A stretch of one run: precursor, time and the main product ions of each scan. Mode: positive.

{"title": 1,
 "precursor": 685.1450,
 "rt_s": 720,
 "ms2": [[389.2581, 7408], [409.2703, 9999], [496.3204, 7408], [496.8231, 6046], [621.4225, 6475], [671.4420, 5828], [683.4544, 8996]]}

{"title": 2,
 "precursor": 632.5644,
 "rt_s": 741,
 "ms2": [[124.0392, 566], [126.0539, 720], [138.0539, 1076], [376.3198, 9999], [377.3247, 3254], [378.3181, 365]]}

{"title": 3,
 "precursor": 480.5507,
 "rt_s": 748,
 "ms2": [[256.3017, 240], [480.5486, 9999]]}

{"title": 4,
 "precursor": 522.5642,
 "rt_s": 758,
 "ms2": [[270.2813, 507], [270.3131, 461], [520.5819, 2790], [522.5612, 9999]]}

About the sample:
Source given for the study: food metagenome
Instrument: maXis
Sample: material: Blackberries_raw; food category: food_source_plant; extract: ethanol-water (19:1); setting: solid material, frozen; method: C18 reverse phase UHPLC, ESI positive, Bruker maXis impact HD
Study: GFOP - Food - Beverage - Data set 1
MassIVE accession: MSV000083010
